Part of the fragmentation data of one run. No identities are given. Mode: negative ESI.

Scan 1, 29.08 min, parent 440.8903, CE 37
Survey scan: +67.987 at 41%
peaks <- data.frame(mz = c(126.9056, 146.9617, 174.9565, 175.1184, 304.9156, 351.4151),
  intensity = c(10, 49, 100, 9, 77, 11))

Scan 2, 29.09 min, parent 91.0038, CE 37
peaks <- data.frame(mz = c(52.9319, 57.0951, 65.6252, 71.6933, 84.7974),
  intensity = c(41, 39, 36, 100, 37))

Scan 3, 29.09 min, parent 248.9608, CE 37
peaks <- data.frame(mz = c(98.9493, 112.9857, 126.9053),
  intensity = c(100, 4, 12))

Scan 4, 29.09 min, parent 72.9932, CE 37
peaks <- data.frame(mz = c(51.9724, 53.4955, 59.5754, 71.3461),
  intensity = c(93, 100, 93, 100))

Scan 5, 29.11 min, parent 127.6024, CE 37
peaks <- data.frame(mz = c(61.3672, 75.1603, 96.4975),
  intensity = c(90, 83, 100))

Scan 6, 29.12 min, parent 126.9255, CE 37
peaks <- data.frame(mz = c(70.9984),
  intensity = c(100))

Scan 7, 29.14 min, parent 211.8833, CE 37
peaks <- data.frame(mz = c(61.9882, 94.0442, 126.9055, 211.8836),
  intensity = c(3, 2, 100, 4))

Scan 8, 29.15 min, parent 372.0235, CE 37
peaks <- data.frame(mz = c(71.2238, 126.9053),
  intensity = c(2, 100))

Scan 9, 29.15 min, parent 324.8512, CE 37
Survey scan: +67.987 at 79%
peaks <- data.frame(mz = c(56.1371, 82.3407, 88.2601, 126.9055, 174.9569, 256.8638),
  intensity = c(4, 4, 4, 100, 5, 19))

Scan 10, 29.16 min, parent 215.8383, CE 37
peaks <- data.frame(mz = c(94.0738, 126.9054, 182.8045, 215.8382),
  intensity = c(4, 59, 5, 100))

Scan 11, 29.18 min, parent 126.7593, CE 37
peaks <- data.frame(mz = c(126.9052),
  intensity = c(100))

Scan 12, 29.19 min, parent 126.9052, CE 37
peaks <- data.frame(mz = c(126.9054),
  intensity = c(100))

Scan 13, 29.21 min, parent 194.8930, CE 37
peaks <- data.frame(mz = c(126.9054, 194.8934),
  intensity = c(100, 5))

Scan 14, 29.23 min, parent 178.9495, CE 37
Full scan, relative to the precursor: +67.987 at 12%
peaks <- data.frame(mz = c(122.9596, 137.0722, 150.9544, 178.9494),
  intensity = c(29, 6, 100, 8))

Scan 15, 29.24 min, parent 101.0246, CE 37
peaks <- data.frame(mz = c(84.9514),
  intensity = c(100))

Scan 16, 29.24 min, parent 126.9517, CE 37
peaks <- data.frame(mz = c(126.9054),
  intensity = c(100))

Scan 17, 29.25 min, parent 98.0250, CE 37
peaks <- data.frame(mz = c(61.2706, 61.4325, 90.3960, 92.5890),
  intensity = c(87, 77, 100, 77))

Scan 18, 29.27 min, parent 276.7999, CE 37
peaks <- data.frame(mz = c(126.9054, 276.8000),
  intensity = c(100, 75))

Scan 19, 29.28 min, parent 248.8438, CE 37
peaks <- data.frame(mz = c(98.9493, 112.9862, 126.9054, 248.8443),
  intensity = c(100, 4, 12, 16))

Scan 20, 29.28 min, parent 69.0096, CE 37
peaks <- data.frame(mz = c(50.2090, 69.0095),
  intensity = c(70, 100))

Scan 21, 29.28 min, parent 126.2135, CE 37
peaks <- data.frame(mz = c(51.5685, 113.6759, 126.2126),
  intensity = c(49, 66, 100))

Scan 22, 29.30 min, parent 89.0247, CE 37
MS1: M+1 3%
peaks <- data.frame(mz = c(56.2578, 89.0249),
  intensity = c(42, 100))

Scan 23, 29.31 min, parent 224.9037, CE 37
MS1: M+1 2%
peaks <- data.frame(mz = c(126.9054),
  intensity = c(100))

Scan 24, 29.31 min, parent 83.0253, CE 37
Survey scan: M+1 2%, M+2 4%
peaks <- data.frame(mz = c(51.8308, 60.7016, 65.2227, 83.0254),
  intensity = c(8, 8, 7, 100))

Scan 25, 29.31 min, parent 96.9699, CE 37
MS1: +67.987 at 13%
peaks <- data.frame(mz = c(67.1427, 76.4916, 78.9592, 79.1710, 81.7981, 85.3862),
  intensity = c(4, 4, 100, 4, 4, 4))

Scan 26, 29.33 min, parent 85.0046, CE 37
peaks <- data.frame(mz = c(53.3792, 53.4117, 54.0251, 68.1312, 72.1504, 73.5345, 80.7131, 85.0046),
  intensity = c(43, 43, 44, 43, 69, 47, 57, 100))

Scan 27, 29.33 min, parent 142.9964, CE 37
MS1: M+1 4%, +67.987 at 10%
peaks <- data.frame(mz = c(52.7539, 72.4902, 72.5710, 75.0090, 76.6995, 79.5029, 134.4185),
  intensity = c(18, 17, 20, 100, 17, 16, 18))

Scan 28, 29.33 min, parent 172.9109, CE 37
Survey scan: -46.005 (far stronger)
peaks <- data.frame(mz = c(75.0090, 84.2206, 154.9478),
  intensity = c(100, 43, 59))

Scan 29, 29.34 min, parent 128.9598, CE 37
peaks <- data.frame(mz = c(50.1378, 53.0768, 53.5902, 56.2317, 62.8670, 72.6441, 77.0391, 81.3162),
  intensity = c(46, 51, 46, 51, 43, 100, 50, 51))

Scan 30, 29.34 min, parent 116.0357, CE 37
peaks <- data.frame(mz = c(54.7500, 55.0761, 72.4298, 89.0147),
  intensity = c(67, 56, 100, 93))

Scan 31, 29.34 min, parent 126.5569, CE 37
peaks <- data.frame(mz = c(126.9053),
  intensity = c(100))

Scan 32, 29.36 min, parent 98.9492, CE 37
peaks <- data.frame(mz = c(82.9544, 98.9493),
  intensity = c(5, 100))

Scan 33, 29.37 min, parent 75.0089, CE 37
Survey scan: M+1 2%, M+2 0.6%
peaks <- data.frame(mz = c(71.3908, 72.9934, 75.0090),
  intensity = c(1, 6, 100))

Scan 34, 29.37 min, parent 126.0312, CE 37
peaks <- data.frame(mz = c(54.2913, 55.5297, 59.8357, 60.5979, 62.8490, 69.8742, 89.0678, 126.0310),
  intensity = c(70, 69, 78, 80, 80, 81, 71, 100))

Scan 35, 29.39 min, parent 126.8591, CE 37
peaks <- data.frame(mz = c(126.9055),
  intensity = c(100))

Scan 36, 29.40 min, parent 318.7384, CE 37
peaks <- data.frame(mz = c(72.4209, 90.2968, 126.9054, 172.6139, 318.7386),
  intensity = c(2, 2, 23, 1, 100))

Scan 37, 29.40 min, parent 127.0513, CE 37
peaks <- data.frame(mz = c(126.9054),
  intensity = c(100))

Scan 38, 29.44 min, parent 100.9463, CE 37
peaks <- data.frame(mz = c(84.9515, 100.9464),
  intensity = c(4, 100))

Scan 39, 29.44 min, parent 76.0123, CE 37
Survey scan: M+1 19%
peaks <- data.frame(mz = c(62.2130, 72.7125, 76.0124),
  intensity = c(7, 15, 100))

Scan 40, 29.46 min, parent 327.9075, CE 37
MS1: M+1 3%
peaks <- data.frame(mz = c(126.9054),
  intensity = c(100))

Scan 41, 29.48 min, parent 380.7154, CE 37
peaks <- data.frame(mz = c(126.9055, 380.7153),
  intensity = c(100, 11))

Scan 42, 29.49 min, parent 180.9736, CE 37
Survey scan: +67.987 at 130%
peaks <- data.frame(mz = c(50.4067, 112.9859, 152.7539, 158.6372, 161.1006),
  intensity = c(72, 100, 90, 83, 90))

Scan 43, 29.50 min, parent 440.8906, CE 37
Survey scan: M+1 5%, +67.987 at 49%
peaks <- data.frame(mz = c(55.9981, 82.9934, 126.9056, 146.9619, 174.9567, 193.0209, 304.9159, 322.8746, 395.7533),
  intensity = c(5, 5, 7, 57, 100, 6, 68, 7, 6))

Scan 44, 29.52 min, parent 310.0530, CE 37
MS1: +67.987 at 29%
peaks <- data.frame(mz = c(61.0891, 102.0559, 162.0668, 174.0778, 184.0611, 246.1262, 256.0413, 258.1132, 298.0474),
  intensity = c(47, 100, 57, 70, 60, 56, 51, 52, 64))

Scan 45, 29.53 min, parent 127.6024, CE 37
peaks <- data.frame(mz = c(58.9326, 92.9724),
  intensity = c(84, 100))

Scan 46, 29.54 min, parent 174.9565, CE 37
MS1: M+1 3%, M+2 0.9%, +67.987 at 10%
peaks <- data.frame(mz = c(118.9665, 146.9616, 174.9566),
  intensity = c(37, 100, 10))

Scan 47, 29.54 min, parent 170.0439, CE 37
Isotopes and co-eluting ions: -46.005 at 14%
peaks <- data.frame(mz = c(55.6268, 57.5148, 70.9959, 81.4235, 102.0563, 112.4929, 153.5788),
  intensity = c(6, 6, 38, 6, 100, 6, 6))

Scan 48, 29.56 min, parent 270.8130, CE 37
peaks <- data.frame(mz = c(53.1251, 73.6572, 126.9053, 237.2761),
  intensity = c(5, 5, 100, 6))

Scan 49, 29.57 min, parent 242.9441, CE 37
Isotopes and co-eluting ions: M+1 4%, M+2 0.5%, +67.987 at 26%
peaks <- data.frame(mz = c(100.9939, 118.9664, 138.9936, 146.9617, 174.9568),
  intensity = c(2, 23, 2, 72, 100))

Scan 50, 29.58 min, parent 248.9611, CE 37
peaks <- data.frame(mz = c(98.9492, 112.9856, 126.9052),
  intensity = c(100, 8, 11))

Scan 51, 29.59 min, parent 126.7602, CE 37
peaks <- data.frame(mz = c(126.9053),
  intensity = c(100))

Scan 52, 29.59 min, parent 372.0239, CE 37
peaks <- data.frame(mz = c(126.9053),
  intensity = c(100))

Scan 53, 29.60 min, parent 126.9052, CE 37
peaks <- data.frame(mz = c(126.9053),
  intensity = c(100))

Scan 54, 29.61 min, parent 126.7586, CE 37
peaks <- data.frame(mz = c(126.9053),
  intensity = c(100))

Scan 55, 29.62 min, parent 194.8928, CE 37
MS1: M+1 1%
peaks <- data.frame(mz = c(126.9053, 194.8934),
  intensity = c(100, 4))

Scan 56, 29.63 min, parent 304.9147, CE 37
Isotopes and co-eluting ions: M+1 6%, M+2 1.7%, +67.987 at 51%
peaks <- data.frame(mz = c(118.9667, 146.9615, 174.9566),
  intensity = c(14, 41, 100))

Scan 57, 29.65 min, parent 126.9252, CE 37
peaks <- data.frame(mz = c(126.9052, 127.0494),
  intensity = c(100, 1))

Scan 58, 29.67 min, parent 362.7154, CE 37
peaks <- data.frame(mz = c(126.9055, 140.9876, 170.1830, 362.7157),
  intensity = c(58, 3, 3, 100))

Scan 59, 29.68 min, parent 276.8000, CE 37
peaks <- data.frame(mz = c(126.9053, 276.8001),
  intensity = c(100, 100))

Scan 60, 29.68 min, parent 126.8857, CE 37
peaks <- data.frame(mz = c(126.9053),
  intensity = c(100))

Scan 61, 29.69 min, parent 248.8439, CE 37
peaks <- data.frame(mz = c(98.9493, 112.9860, 126.9054, 248.8440),
  intensity = c(100, 7, 10, 13))

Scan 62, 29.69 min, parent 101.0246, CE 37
peaks <- data.frame(mz = c(84.9514),
  intensity = c(100))

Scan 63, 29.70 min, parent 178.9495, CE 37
peaks <- data.frame(mz = c(122.9593, 150.9543, 163.3223),
  intensity = c(44, 100, 11))

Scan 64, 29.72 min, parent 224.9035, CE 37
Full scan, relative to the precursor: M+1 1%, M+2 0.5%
peaks <- data.frame(mz = c(126.9053, 224.9043),
  intensity = c(100, 4))

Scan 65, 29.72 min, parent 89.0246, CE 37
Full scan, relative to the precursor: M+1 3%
peaks <- data.frame(mz = c(50.2741, 50.5920, 55.8323, 56.9352, 64.6968, 72.4236, 89.0247),
  intensity = c(20, 22, 24, 25, 21, 27, 100))

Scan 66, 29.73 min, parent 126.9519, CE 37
peaks <- data.frame(mz = c(126.9053, 127.0493),
  intensity = c(100, 1))

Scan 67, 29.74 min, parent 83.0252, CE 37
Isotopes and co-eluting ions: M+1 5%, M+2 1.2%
peaks <- data.frame(mz = c(51.6217, 63.0714, 83.0254),
  intensity = c(6, 7, 100))

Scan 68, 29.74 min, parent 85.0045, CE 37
peaks <- data.frame(mz = c(59.9417, 66.7985, 71.0195, 85.0047),
  intensity = c(13, 12, 100, 63))

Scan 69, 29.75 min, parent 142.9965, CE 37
peaks <- data.frame(mz = c(51.7650, 54.4172, 73.1522, 75.0090, 90.4256, 100.2787, 102.8493, 104.9589, 121.5628),
  intensity = c(9, 8, 14, 100, 7, 8, 7, 8, 9))

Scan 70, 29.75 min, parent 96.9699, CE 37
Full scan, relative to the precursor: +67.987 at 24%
peaks <- data.frame(mz = c(54.9839, 78.9592, 96.9699),
  intensity = c(4, 100, 8))

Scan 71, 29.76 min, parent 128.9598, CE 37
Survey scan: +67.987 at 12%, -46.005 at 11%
peaks <- data.frame(mz = c(56.8048, 59.2129, 63.2034, 88.7274, 122.5915),
  intensity = c(77, 82, 78, 80, 100))

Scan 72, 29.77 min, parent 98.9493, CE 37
peaks <- data.frame(mz = c(82.9544, 98.9493),
  intensity = c(5, 100))

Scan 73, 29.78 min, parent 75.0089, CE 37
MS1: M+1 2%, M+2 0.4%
peaks <- data.frame(mz = c(72.9934, 75.0089),
  intensity = c(6, 100))

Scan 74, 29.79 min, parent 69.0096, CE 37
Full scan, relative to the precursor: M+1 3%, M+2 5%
peaks <- data.frame(mz = c(50.3588, 53.4446, 69.0095),
  intensity = c(49, 48, 100))

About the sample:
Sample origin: Mus musculus
Acquired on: Thermo Q Exactive Plus Orbitrap
Treatment: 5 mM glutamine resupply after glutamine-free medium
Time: 60 min after glutamine
Genotype: wild type
Material: primary hepatocytes
Sample: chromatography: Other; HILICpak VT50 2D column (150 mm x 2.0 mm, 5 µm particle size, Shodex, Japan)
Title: GLS2KO vs WT mouse hepatocytes
